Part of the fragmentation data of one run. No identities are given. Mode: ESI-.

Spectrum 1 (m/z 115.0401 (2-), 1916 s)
59.0133; 174 / 69.9543; 21 / 71.0135; 163 / 71.0499; 999 / 73.0404; 43
84.5597; 21 / 97.0124; 30 / 97.0294; 120 / 99.2011; 20 / 115.0401; 482

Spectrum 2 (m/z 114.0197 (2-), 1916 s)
52.0186; 47 / 54.7014; 24 / 61.2208; 33 / 72.0087; 153 / 72.9927; 270
73.8684; 29 / 74.2661; 31 / 75.1305; 26 / 76.4137; 25 / 91.6347; 29
96.0091; 999 / 102.9087; 27 / 114.0198; 307 / 123.7433; 34 / 133.1846; 35

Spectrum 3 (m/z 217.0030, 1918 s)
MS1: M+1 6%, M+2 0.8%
59.0133; 999 / 174.9926; 433 / 217.0032; 87

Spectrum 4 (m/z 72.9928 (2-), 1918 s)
53.7880; 8 / 54.3625; 8 / 58.8619; 7 / 62.1334; 8 / 63.7759; 7
64.9753; 7 / 72.9928; 999 / 74.6475; 8 / 76.1290; 7 / 76.5825; 8
84.2160; 8

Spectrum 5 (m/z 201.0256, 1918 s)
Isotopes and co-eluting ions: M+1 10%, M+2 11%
59.0133; 999 / 125.0973; 40 / 157.0358; 97 / 159.0150; 31 / 201.0258; 85

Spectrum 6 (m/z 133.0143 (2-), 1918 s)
59.0132; 57 / 71.0135; 436 / 72.9928; 77 / 76.9697; 21 / 89.0243; 83
115.0038; 999 / 133.0144; 510

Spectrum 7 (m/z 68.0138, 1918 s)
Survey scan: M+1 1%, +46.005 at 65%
50.0030; 602 / 65.9981; 31 / 68.0138; 999

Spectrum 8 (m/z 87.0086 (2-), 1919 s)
53.2961; 125 / 54.0833; 128 / 60.1968; 139 / 62.7795; 133 / 77.6553; 157
83.5041; 117 / 87.0086; 999 / 91.6329; 152 / 96.8170; 115 / 100.0228; 134

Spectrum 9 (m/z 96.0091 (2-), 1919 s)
52.0186; 265 / 52.6703; 52 / 55.3191; 56 / 57.8738; 54 / 58.1893; 48
59.1274; 45 / 59.3227; 51 / 68.0138; 96 / 70.2777; 58 / 77.9693; 415
96.0091; 999 / 105.4829; 57 / 109.4597; 54

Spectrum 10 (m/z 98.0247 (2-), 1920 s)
53.3183; 7 / 54.9474; 6 / 59.8747; 6 / 61.1536; 5 / 61.4900; 5
62.1594; 5 / 62.8149; 5 / 62.8775; 6 / 63.1665; 6 / 68.9054; 6
70.0294; 7 / 71.0133; 10 / 76.8542; 6 / 84.8189; 6 / 90.6458; 8
95.3346; 7 / 98.0248; 999 / 99.5347; 7 / 102.8772; 6 / 105.1384; 6
110.1756; 6

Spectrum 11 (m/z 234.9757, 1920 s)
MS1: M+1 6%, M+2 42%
59.0133; 999 / 131.9728; 86 / 175.9628; 64

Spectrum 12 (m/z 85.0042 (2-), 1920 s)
57.9929; 97 / 59.1512; 10 / 59.6485; 10 / 64.1403; 10 / 75.6778; 11
75.9759; 11 / 78.9008; 11 / 81.7972; 12 / 81.9473; 13 / 85.0042; 999
91.9432; 11 / 99.0360; 11 / 104.4489; 12

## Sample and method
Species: Mus musculus
MS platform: Thermo Exactive Plus Orbitrap
Preparation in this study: BMDMs stimulated 9 h, harvested in cold saline; three-phase chloroform/methanol/water extraction, aqueous phase dried; HILIC amide column, Q Exactive Orbitrap, positive and negative mode, data-dependent MS2.
This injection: material: bone marrow-derived macrophages; genotype: wild type; treatment: medium control (no LPS, complete medium); method: HILIC, negative mode; time: 9 h
Dataset: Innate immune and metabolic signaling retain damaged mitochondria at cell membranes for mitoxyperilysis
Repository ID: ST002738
